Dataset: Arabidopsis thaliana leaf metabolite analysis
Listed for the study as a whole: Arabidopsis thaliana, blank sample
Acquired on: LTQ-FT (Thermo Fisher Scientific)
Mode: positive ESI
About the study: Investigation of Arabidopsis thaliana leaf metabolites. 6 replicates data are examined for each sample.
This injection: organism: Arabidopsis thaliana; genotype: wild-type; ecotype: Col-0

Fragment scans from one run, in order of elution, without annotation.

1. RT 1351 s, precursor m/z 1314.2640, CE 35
1165.7360 / 17%
1186.5956 / 16%
1197.5087 / 13%
1199.0092 / 18%
1200.3772 / 20%
1204.2913 / 24%
1213.9132 / 17%
1218.6217 / 21%
1234.0835 / 16%
1242.1292 / 19%
1249.7677 / 16%
1251.3690 / 18%
1254.6489 / 18%
1256.4674 / 14%
1259.7965 / 27%
1270.6708 / 15%
1277.4977 / 100%
1285.5839 / 31%
1286.5000 / 22%
1291.1324 / 16%
1293.0930 / 31%
1294.6462 / 17%

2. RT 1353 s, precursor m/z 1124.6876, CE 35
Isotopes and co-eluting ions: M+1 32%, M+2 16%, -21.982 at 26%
863.5291 / 2%
864.5538 / 2%
898.6261 / 1%
899.6803 / 1%
948.5580 / 1%
994.5847 / 8%
995.6304 / 4%
996.7445 / 1%
1037.6326 / 5%
1038.7401 / 2%
1039.7566 / 1%
1061.7103 / 1%
1065.6418 / 100%
1066.6637 / 63%
1067.7057 / 20%
1095.7434 / 5%
1096.6731 / 2%
1097.6063 / 1%
1105.6687 / 22%
1106.6062 / 17%
1107.7552 / 6%

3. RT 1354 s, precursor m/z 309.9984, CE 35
174.9996 / 5%
177.1507 / 10%
202.0664 / 14%
203.0929 / 5%
204.0040 / 18%
208.1696 / 6%
209.2451 / 9%
211.1176 / 3%
240.0461 / 4%
244.0491 / 29%
245.1583 / 26%
246.1145 / 58%
247.1696 / 15%
266.9311 / 7%
267.9573 / 56%
269.0038 / 9%
280.0866 / 6%
280.9790 / 12%
282.0060 / 100%
283.0943 / 12%
291.0899 / 58%
292.1961 / 9%

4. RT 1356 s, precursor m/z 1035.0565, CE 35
894.9897 / 40%
904.1787 / 33%
931.5574 / 46%
944.8616 / 36%
966.4591 / 35%
977.0145 / 35%
978.1207 / 44%
989.5104 / 31%
990.3674 / 56%
991.1744 / 36%
992.7234 / 39%
994.4744 / 50%
996.7985 / 53%
997.4587 / 100%
998.3689 / 59%
1003.0624 / 31%
1003.9514 / 32%
1010.2249 / 33%
1010.9569 / 45%
1013.5940 / 49%
1014.3878 / 75%
1019.2421 / 43%

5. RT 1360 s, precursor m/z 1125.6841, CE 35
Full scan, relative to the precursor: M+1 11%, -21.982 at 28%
863.4781 / 2%
881.5518 / 1%
898.5251 / 1%
948.6777 / 1%
994.5419 / 7%
995.5538 / 4%
1037.6360 / 3%
1038.6526 / 3%
1065.6244 / 100%
1066.6412 / 59%
1067.6632 / 21%
1068.6493 / 5%
1095.6198 / 3%
1096.6677 / 2%
1105.6490 / 24%
1106.6914 / 14%
1107.6827 / 5%
1108.6356 / 1%

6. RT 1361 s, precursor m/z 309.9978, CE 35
174.9756 / 5%
177.1140 / 7%
201.9910 / 12%
203.1521 / 5%
204.0632 / 20%
208.1834 / 7%
209.1839 / 8%
210.2134 / 6%
211.1714 / 3%
240.0894 / 3%
244.0585 / 31%
244.9972 / 19%
246.0302 / 60%
247.1575 / 17%
265.9880 / 4%
267.0140 / 8%
268.0535 / 62%
269.0749 / 6%
281.0972 / 18%
282.0141 / 100%
283.0434 / 9%
291.1421 / 9%

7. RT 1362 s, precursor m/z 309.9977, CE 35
175.0296 / 6%
177.1544 / 4%
202.0115 / 10%
202.9415 / 5%
203.9536 / 19%
208.1090 / 6%
209.0693 / 8%
210.1879 / 5%
211.1675 / 4%
240.0946 / 4%
244.0549 / 32%
245.0594 / 21%
246.0471 / 66%
247.1537 / 19%
267.0604 / 8%
268.0042 / 64%
269.0003 / 4%
280.0947 / 4%
281.1745 / 13%
282.0394 / 100%
283.0964 / 13%
291.1959 / 5%

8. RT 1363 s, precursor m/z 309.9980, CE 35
175.1059 / 5%
177.0710 / 8%
180.1296 / 3%
201.9659 / 13%
203.1172 / 5%
204.0181 / 16%
208.1247 / 5%
209.0969 / 9%
210.1463 / 5%
211.1981 / 4%
244.0289 / 31%
245.0524 / 19%
246.0331 / 61%
247.1304 / 16%
266.0129 / 3%
266.9704 / 7%
267.9316 / 57%
269.0095 / 5%
280.0008 / 5%
281.0008 / 15%
282.0052 / 100%
283.0317 / 11%

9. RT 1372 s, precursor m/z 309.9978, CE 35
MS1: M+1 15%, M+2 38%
175.0550 / 5%
177.1775 / 9%
180.1084 / 5%
202.0078 / 16%
203.0502 / 5%
204.1179 / 20%
208.1539 / 7%
209.1607 / 9%
210.1380 / 5%
239.9839 / 4%
244.1058 / 41%
245.1614 / 27%
246.0768 / 60%
247.1516 / 19%
265.9437 / 5%
266.8822 / 6%
267.9016 / 62%
268.9285 / 7%
280.0611 / 10%
281.1904 / 16%
282.0114 / 100%
283.0795 / 12%

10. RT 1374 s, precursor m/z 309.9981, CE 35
175.1306 / 6%
177.0433 / 9%
201.9758 / 16%
203.0603 / 4%
204.0610 / 20%
208.2292 / 8%
209.2511 / 8%
210.0806 / 4%
211.1150 / 3%
239.9727 / 3%
244.0206 / 38%
245.0956 / 17%
246.0832 / 67%
247.1841 / 15%
266.0318 / 5%
267.1255 / 10%
267.9114 / 59%
268.9082 / 4%
279.9832 / 7%
280.9789 / 16%
282.0079 / 100%
282.9368 / 11%

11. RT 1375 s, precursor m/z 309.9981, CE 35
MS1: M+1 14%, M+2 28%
175.1029 / 5%
177.0539 / 7%
180.0692 / 3%
202.0921 / 15%
202.9993 / 4%
203.9386 / 21%
208.1467 / 6%
209.1258 / 10%
210.1770 / 5%
211.1709 / 4%
244.0045 / 38%
245.0204 / 22%
246.0189 / 66%
247.1033 / 15%
265.9864 / 6%
267.2686 / 12%
268.0137 / 58%
269.0565 / 6%
280.0790 / 6%
281.0405 / 14%
282.0090 / 100%
283.0435 / 13%

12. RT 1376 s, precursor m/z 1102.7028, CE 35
339.1653 / 4%
391.2646 / 4%
485.3538 / 11%
486.2513 / 10%
504.2715 / 4%
536.3935 / 3%
607.2909 / 8%
608.3130 / 5%
632.3100 / 4%
647.3562 / 21%
648.3574 / 8%
665.3035 / 100%
666.2925 / 37%
667.2177 / 6%
745.3680 / 3%
891.6742 / 9%
892.3972 / 13%
893.5721 / 5%
1043.4562 / 37%
1044.4702 / 23%
1083.5791 / 17%
1084.5818 / 15%

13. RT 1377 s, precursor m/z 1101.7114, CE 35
339.2661 / 4%
485.3428 / 13%
486.3657 / 11%
504.2325 / 5%
514.2634 / 4%
607.2686 / 13%
632.2949 / 5%
647.2761 / 19%
648.3654 / 5%
665.2875 / 100%
666.3646 / 20%
745.3240 / 4%
834.1423 / 5%
859.3191 / 5%
891.7087 / 6%
892.4303 / 12%
1043.4583 / 38%
1044.5643 / 5%
1061.8518 / 6%
1082.9985 / 3%
1083.6259 / 23%
1084.5968 / 9%

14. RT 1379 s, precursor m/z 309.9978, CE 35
174.9732 / 6%
177.0268 / 8%
180.0609 / 3%
202.1199 / 16%
203.0869 / 3%
204.0349 / 20%
208.1638 / 5%
209.1281 / 8%
210.1263 / 6%
211.1850 / 3%
239.9625 / 2%
244.0573 / 34%
245.0461 / 20%
246.0994 / 74%
246.9844 / 17%
267.2246 / 13%
267.9813 / 53%
269.0557 / 5%
279.9081 / 7%
281.0635 / 14%
281.9963 / 100%
283.1149 / 11%

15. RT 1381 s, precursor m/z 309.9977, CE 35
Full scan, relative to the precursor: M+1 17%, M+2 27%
175.0878 / 4%
177.0301 / 10%
202.1342 / 14%
203.0844 / 4%
204.0598 / 22%
205.1514 / 3%
208.1634 / 6%
209.1500 / 6%
210.1720 / 4%
211.1969 / 4%
225.0094 / 3%
240.1159 / 3%
244.0370 / 37%
245.0776 / 19%
246.0385 / 63%
247.1211 / 17%
267.1990 / 12%
267.9919 / 56%
269.0717 / 6%
281.1802 / 12%
282.0457 / 100%
283.0894 / 11%

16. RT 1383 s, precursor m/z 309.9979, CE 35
175.0755 / 6%
177.1183 / 8%
180.1583 / 3%
202.0760 / 14%
204.0361 / 20%
207.9645 / 4%
209.0446 / 12%
210.0715 / 6%
211.1299 / 3%
239.8742 / 5%
244.0770 / 42%
245.0436 / 23%
246.0490 / 71%
247.0593 / 19%
265.9795 / 4%
267.1117 / 9%
267.9334 / 58%
268.9466 / 5%
279.9722 / 5%
280.9580 / 14%
281.9778 / 100%
283.0587 / 9%

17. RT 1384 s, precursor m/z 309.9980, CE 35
175.1063 / 5%
177.0943 / 6%
180.0753 / 3%
202.0455 / 12%
202.9399 / 3%
204.0285 / 20%
208.0543 / 5%
209.2270 / 9%
210.2156 / 4%
211.1266 / 5%
224.8964 / 5%
243.9790 / 39%
244.9668 / 23%
246.0013 / 59%
247.0825 / 19%
266.9529 / 7%
267.9848 / 71%
268.9673 / 9%
280.0251 / 5%
281.0079 / 13%
282.0878 / 100%
283.0981 / 14%

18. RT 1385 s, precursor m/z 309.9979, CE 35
175.0061 / 5%
176.8571 / 8%
202.0467 / 13%
202.9462 / 4%
204.0032 / 22%
208.2518 / 5%
209.1774 / 9%
210.1613 / 7%
211.1869 / 4%
218.2049 / 3%
240.1081 / 4%
244.0374 / 39%
245.0835 / 22%
246.0617 / 67%
247.1488 / 19%
267.0043 / 10%
267.9244 / 68%
268.9982 / 5%
280.0739 / 5%
281.2269 / 17%
282.0276 / 100%
283.0211 / 10%

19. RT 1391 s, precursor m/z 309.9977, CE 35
175.0578 / 5%
177.0366 / 6%
180.2088 / 4%
202.0827 / 12%
202.9777 / 4%
204.0424 / 21%
208.1086 / 6%
209.1311 / 7%
210.0595 / 5%
211.1716 / 4%
240.0623 / 3%
244.0616 / 30%
245.0216 / 22%
246.0391 / 57%
246.9859 / 16%
267.2075 / 11%
267.9930 / 56%
268.9510 / 6%
280.0076 / 5%
281.0562 / 12%
282.0118 / 100%
282.9841 / 9%

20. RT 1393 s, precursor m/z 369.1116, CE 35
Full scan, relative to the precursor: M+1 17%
130.1057 / 2%
174.1651 / 2%
207.0589 / 100%
208.1942 / 1%

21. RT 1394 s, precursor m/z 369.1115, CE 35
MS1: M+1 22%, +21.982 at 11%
130.1562 / 2%
207.0818 / 100%

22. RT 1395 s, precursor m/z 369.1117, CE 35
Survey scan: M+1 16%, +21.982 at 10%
130.1079 / 2%
174.1416 / 1%
207.0836 / 100%
249.0636 / 1%

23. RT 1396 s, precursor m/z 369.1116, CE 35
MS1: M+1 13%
130.1411 / 2%
174.0349 / 1%
207.0895 / 100%

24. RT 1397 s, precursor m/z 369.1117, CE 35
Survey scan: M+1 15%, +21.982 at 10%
174.0558 / 1%
189.0749 / 1%
207.0824 / 100%

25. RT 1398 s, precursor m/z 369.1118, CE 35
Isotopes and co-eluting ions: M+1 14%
174.1007 / 1%
207.0925 / 100%
249.1369 / 1%

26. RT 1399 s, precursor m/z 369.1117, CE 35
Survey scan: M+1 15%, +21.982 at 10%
130.1576 / 2%
174.1725 / 1%
207.1069 / 100%
249.1615 / 1%

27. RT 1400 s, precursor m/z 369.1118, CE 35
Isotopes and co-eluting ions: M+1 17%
174.0607 / 1%
207.0902 / 100%

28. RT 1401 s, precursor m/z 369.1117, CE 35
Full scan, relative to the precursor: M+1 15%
130.1335 / 2%
207.0260 / 100%

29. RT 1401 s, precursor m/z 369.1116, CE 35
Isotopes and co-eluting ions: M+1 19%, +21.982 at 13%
174.1845 / 1%
207.0955 / 100%

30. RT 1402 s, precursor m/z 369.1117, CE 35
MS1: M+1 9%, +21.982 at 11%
207.0450 / 100%

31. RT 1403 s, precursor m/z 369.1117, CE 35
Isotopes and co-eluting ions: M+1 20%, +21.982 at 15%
174.1778 / 1%
207.0510 / 100%

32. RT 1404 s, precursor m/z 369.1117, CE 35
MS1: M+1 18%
174.1073 / 1%
207.0966 / 100%
208.1538 / 2%

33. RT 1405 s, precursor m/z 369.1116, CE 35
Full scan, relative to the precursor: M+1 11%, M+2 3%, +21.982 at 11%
174.1083 / 1%
207.0776 / 100%
249.1542 / 1%

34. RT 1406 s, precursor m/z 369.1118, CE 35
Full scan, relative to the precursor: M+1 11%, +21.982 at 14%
174.2054 / 1%
207.0899 / 100%

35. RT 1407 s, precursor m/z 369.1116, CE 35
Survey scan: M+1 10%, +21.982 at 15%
174.0816 / 1%
207.0502 / 100%
249.0509 / 1%

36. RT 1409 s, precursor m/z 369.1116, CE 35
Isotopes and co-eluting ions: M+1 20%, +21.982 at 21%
174.2120 / 2%
207.0598 / 100%

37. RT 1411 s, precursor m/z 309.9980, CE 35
175.1329 / 5%
177.1176 / 6%
202.0733 / 16%
203.1128 / 6%
204.0140 / 21%
205.0726 / 4%
208.2263 / 5%
209.0780 / 11%
210.1173 / 5%
239.9250 / 4%
244.1300 / 39%
245.0492 / 24%
246.0177 / 68%
247.0441 / 14%
265.9884 / 4%
267.1450 / 12%
267.9241 / 56%
268.9666 / 6%
279.9917 / 7%
281.1660 / 20%
282.0086 / 100%
283.1064 / 13%

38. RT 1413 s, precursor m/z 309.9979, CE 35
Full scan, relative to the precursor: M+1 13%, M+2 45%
174.9922 / 6%
177.1103 / 8%
180.1242 / 3%
202.0430 / 13%
203.0560 / 4%
204.0062 / 20%
208.1161 / 6%
209.1102 / 10%
210.1181 / 5%
211.1208 / 4%
244.1116 / 40%
245.0866 / 24%
246.0591 / 72%
247.1297 / 18%
266.0198 / 4%
267.0963 / 11%
267.9381 / 64%
268.9510 / 6%
280.0109 / 8%
281.1927 / 22%
282.0009 / 100%
283.0967 / 12%

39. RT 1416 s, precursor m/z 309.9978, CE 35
175.1145 / 4%
177.1227 / 7%
202.0575 / 15%
203.1208 / 5%
204.0249 / 21%
208.0692 / 5%
209.1385 / 9%
210.0852 / 6%
211.0856 / 4%
239.9695 / 4%
244.0310 / 35%
245.0796 / 21%
246.0776 / 59%
247.0771 / 17%
265.9359 / 3%
267.1642 / 9%
267.9208 / 56%
269.0575 / 7%
280.0070 / 5%
280.9549 / 14%
281.9839 / 100%
283.0620 / 11%

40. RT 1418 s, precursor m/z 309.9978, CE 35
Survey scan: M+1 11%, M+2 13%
174.9267 / 5%
177.0377 / 7%
202.0447 / 17%
202.9853 / 5%
204.0517 / 22%
208.1432 / 6%
209.1508 / 9%
210.1001 / 5%
211.1412 / 2%
240.1126 / 3%
244.0505 / 38%
245.0687 / 22%
246.0512 / 68%
247.0862 / 18%
266.0267 / 4%
267.2115 / 11%
267.9750 / 54%
269.0218 / 9%
279.9813 / 8%
281.0580 / 16%
282.0062 / 100%
283.1233 / 13%

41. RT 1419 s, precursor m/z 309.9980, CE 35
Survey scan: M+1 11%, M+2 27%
175.0899 / 5%
177.0618 / 6%
201.9794 / 16%
203.0514 / 4%
203.9845 / 22%
208.1758 / 6%
209.1967 / 10%
210.1014 / 6%
211.2089 / 5%
224.8999 / 3%
244.0329 / 37%
245.0793 / 24%
246.0593 / 64%
247.0870 / 17%
266.0199 / 3%
267.1995 / 11%
267.9595 / 64%
268.9597 / 5%
279.9684 / 10%
281.0392 / 13%
282.0146 / 100%
283.0091 / 11%

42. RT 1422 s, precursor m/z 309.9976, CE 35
175.0879 / 4%
177.1861 / 7%
202.0688 / 13%
203.0124 / 6%
204.1130 / 22%
205.0828 / 3%
208.1355 / 7%
209.1203 / 8%
210.1418 / 6%
211.0642 / 4%
244.0612 / 33%
245.0790 / 20%
246.0874 / 58%
247.1869 / 17%
265.8311 / 2%
267.1046 / 9%
268.0234 / 50%
268.9911 / 6%
279.8787 / 3%
280.9445 / 13%
282.0001 / 100%
283.0020 / 11%

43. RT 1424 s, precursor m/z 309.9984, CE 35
175.1878 / 4%
177.0021 / 7%
202.0202 / 13%
203.0666 / 4%
203.9474 / 21%
208.1469 / 6%
209.1135 / 10%
210.1952 / 4%
211.2116 / 4%
239.9734 / 4%
244.0292 / 40%
245.1239 / 24%
246.0141 / 73%
247.0962 / 18%
266.1073 / 5%
267.2042 / 11%
267.9703 / 59%
269.0128 / 6%
280.0728 / 5%
281.0665 / 15%
282.0020 / 100%
283.0941 / 11%

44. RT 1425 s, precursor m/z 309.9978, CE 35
175.0997 / 7%
177.0313 / 6%
202.0022 / 15%
203.1881 / 5%
204.1055 / 23%
208.1435 / 5%
209.1693 / 12%
210.1143 / 5%
211.1579 / 4%
240.0749 / 5%
244.0366 / 38%
245.0786 / 24%
246.0628 / 77%
247.1207 / 17%
265.9478 / 4%
267.1021 / 10%
267.9501 / 68%
269.0191 / 6%
280.0043 / 7%
281.1469 / 18%
282.0223 / 100%
283.0909 / 11%

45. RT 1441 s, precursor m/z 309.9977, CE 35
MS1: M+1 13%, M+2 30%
174.9824 / 5%
177.1064 / 7%
202.0563 / 15%
203.0299 / 4%
203.9760 / 21%
208.1015 / 7%
209.1804 / 9%
210.0793 / 4%
211.0497 / 3%
240.0677 / 3%
244.0372 / 35%
245.0255 / 22%
246.0385 / 65%
247.0668 / 18%
266.0654 / 4%
266.9869 / 8%
267.9482 / 62%
269.0004 / 5%
279.9059 / 12%
280.9905 / 13%
281.9744 / 100%
283.0097 / 10%

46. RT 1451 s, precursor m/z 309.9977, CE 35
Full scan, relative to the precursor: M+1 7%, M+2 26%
175.1465 / 5%
177.0331 / 8%
202.0034 / 13%
203.0475 / 3%
204.0021 / 21%
208.0884 / 6%
209.1490 / 9%
210.1304 / 6%
211.1547 / 4%
225.0501 / 3%
244.0733 / 44%
245.0718 / 23%
246.0445 / 69%
247.0567 / 16%
265.8956 / 4%
267.0218 / 7%
267.9314 / 62%
268.9470 / 7%
279.9782 / 5%
281.1459 / 24%
282.0157 / 100%
283.0986 / 11%

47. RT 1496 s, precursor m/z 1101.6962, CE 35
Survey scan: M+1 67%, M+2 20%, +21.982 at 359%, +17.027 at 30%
339.2994 / 6%
485.2737 / 14%
486.2706 / 9%
504.2216 / 5%
598.1694 / 4%
607.3099 / 9%
608.3561 / 4%
632.4260 / 4%
647.2478 / 23%
648.2374 / 7%
665.2841 / 100%
666.3926 / 30%
745.1252 / 4%
834.4711 / 3%
859.2765 / 6%
891.4615 / 5%
892.4156 / 15%
893.3785 / 4%
1043.3708 / 42%
1044.4042 / 10%
1083.6145 / 27%
1084.6779 / 14%

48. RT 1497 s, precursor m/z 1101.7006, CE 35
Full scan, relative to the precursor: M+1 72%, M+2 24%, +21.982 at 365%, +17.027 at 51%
339.1403 / 6%
391.2311 / 3%
485.3139 / 13%
486.3409 / 8%
504.2406 / 4%
607.2684 / 10%
632.2883 / 4%
647.3021 / 24%
648.2263 / 7%
665.2642 / 100%
666.2865 / 23%
745.3945 / 3%
834.2179 / 7%
859.3149 / 6%
891.4694 / 4%
892.3127 / 14%
893.5139 / 3%
1043.4073 / 33%
1044.5950 / 9%
1064.0962 / 9%
1083.5221 / 23%
1084.6188 / 12%

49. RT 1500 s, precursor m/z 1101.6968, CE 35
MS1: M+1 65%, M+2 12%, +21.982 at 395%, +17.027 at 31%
339.2450 / 6%
485.2812 / 12%
486.3159 / 9%
504.2962 / 3%
536.2869 / 3%
607.2587 / 9%
632.4154 / 6%
647.2538 / 20%
648.3966 / 7%
665.2753 / 100%
666.3508 / 24%
745.4301 / 3%
834.4642 / 4%
859.6083 / 4%
874.5320 / 4%
891.5841 / 6%
892.3480 / 9%
988.4474 / 4%
1043.3912 / 29%
1044.4296 / 6%
1083.6122 / 22%
1084.5917 / 8%

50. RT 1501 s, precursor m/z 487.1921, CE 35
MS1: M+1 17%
262.1215 / 3%
308.0583 / 100%
309.1508 / 5%
469.7743 / 4%

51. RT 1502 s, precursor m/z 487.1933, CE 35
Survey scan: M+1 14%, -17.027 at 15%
262.1531 / 4%
308.0452 / 100%
309.1744 / 5%
469.7866 / 3%

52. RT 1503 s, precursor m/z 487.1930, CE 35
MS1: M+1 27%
262.0946 / 4%
308.1118 / 100%
309.1456 / 5%
469.7806 / 4%

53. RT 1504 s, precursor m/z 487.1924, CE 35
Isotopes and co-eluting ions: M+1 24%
262.1879 / 5%
308.1008 / 100%
309.1970 / 4%
469.8414 / 3%

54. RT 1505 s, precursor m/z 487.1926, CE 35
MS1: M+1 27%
262.0556 / 4%
308.1019 / 100%
309.1962 / 4%
469.9023 / 3%

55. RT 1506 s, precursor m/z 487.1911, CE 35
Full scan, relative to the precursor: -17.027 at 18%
262.1736 / 4%
308.0703 / 100%
309.1039 / 3%
469.8446 / 3%

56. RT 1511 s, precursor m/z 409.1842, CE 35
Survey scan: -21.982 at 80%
185.1401 / 64%
186.0577 / 8%
203.0870 / 15%
247.1605 / 100%
247.9821 / 7%
275.1323 / 14%
289.2526 / 13%
305.0942 / 11%
317.9755 / 10%
319.1498 / 26%
341.9770 / 54%
349.3382 / 9%
351.9610 / 11%
353.3332 / 10%
362.1104 / 8%
362.9862 / 44%
369.0216 / 7%
374.8765 / 8%
377.0940 / 15%
379.1865 / 12%
380.3454 / 6%
399.0953 / 21%

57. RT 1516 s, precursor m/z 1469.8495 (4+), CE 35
1177.3882 / 71%
1274.5049 / 46%
1275.5868 / 48%
1314.2598 / 49%
1355.0588 / 44%
1357.8828 / 59%
1386.3499 / 37%
1406.3066 / 53%
1419.3453 / 45%
1425.2710 / 40%
1433.3021 / 47%
1438.3840 / 52%
1443.9572 / 76%
1448.2534 / 93%
1546.3503 / 100%
1547.0319 / 37%
1553.0227 / 68%
1629.8470 / 54%
1695.8126 / 40%
1702.4678 / 53%
1716.9451 / 44%
1816.4343 / 46%

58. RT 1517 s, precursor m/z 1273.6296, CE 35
998.1598 / 35%
1059.1608 / 36%
1061.3352 / 29%
1078.6317 / 40%
1116.9691 / 24%
1118.0861 / 36%
1131.1598 / 27%
1161.2572 / 57%
1165.3987 / 39%
1176.5219 / 34%
1190.6627 / 31%
1195.3376 / 25%
1196.7797 / 29%
1219.5100 / 54%
1227.8585 / 52%
1236.1965 / 31%
1239.7544 / 36%
1247.0026 / 70%
1251.6582 / 25%
1252.5778 / 60%
1257.0068 / 28%
1258.2279 / 100%

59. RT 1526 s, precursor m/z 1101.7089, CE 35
339.2582 / 5%
391.2887 / 2%
485.2766 / 11%
486.2007 / 13%
504.3740 / 4%
607.1982 / 9%
608.2574 / 4%
632.1295 / 5%
647.2026 / 25%
648.2963 / 6%
665.3071 / 100%
666.3207 / 30%
745.3135 / 4%
834.3859 / 4%
891.4047 / 5%
892.3706 / 15%
970.2689 / 4%
1043.4327 / 34%
1044.5338 / 5%
1083.0315 / 6%
1083.6383 / 20%
1084.7059 / 13%

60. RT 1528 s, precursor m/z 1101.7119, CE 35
339.2338 / 5%
391.3053 / 3%
485.2389 / 14%
486.2889 / 11%
504.3334 / 5%
536.2585 / 5%
607.2853 / 12%
608.3846 / 3%
632.3092 / 3%
647.2862 / 27%
648.4143 / 4%
665.2639 / 100%
666.2382 / 23%
745.3741 / 6%
833.6805 / 4%
859.2471 / 4%
891.7566 / 11%
892.4926 / 13%
1043.3826 / 38%
1044.4008 / 7%
1083.5588 / 26%
1084.6178 / 13%

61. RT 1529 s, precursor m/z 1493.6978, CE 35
734.8613 / 26%
788.4507 / 38%
939.1040 / 24%
1158.2726 / 45%
1196.4456 / 23%
1216.0428 / 30%
1280.8246 / 23%
1295.7881 / 22%
1309.6012 / 26%
1310.7893 / 21%
1331.5950 / 28%
1370.2783 / 29%
1373.4646 / 32%
1389.1571 / 42%
1420.2052 / 31%
1421.0776 / 96%
1425.1176 / 66%
1449.2064 / 100%
1454.7452 / 53%
1456.0033 / 62%
1459.0240 / 22%
1461.6886 / 41%

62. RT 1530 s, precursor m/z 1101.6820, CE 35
339.2040 / 5%
485.2877 / 12%
486.2588 / 10%
504.3691 / 4%
514.2903 / 3%
607.2563 / 9%
632.3247 / 3%
647.2858 / 23%
648.2260 / 7%
665.2263 / 100%
666.2323 / 19%
745.3649 / 4%
834.2439 / 4%
859.3356 / 4%
891.5565 / 6%
892.3640 / 13%
937.3136 / 3%
988.5885 / 3%
1043.4314 / 31%
1044.5018 / 4%
1083.5029 / 27%
1084.6674 / 8%

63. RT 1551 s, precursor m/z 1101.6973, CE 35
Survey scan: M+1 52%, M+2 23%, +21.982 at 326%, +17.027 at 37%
339.2284 / 4%
391.2291 / 3%
485.2776 / 10%
486.3217 / 10%
598.1246 / 3%
607.3448 / 10%
632.2845 / 3%
647.2422 / 21%
648.2559 / 8%
665.3091 / 100%
666.3765 / 30%
745.5613 / 4%
834.1746 / 5%
859.4541 / 4%
891.5482 / 4%
892.4200 / 12%
893.4457 / 5%
970.5081 / 3%
1043.4150 / 40%
1044.5820 / 12%
1083.6130 / 26%
1084.6550 / 14%
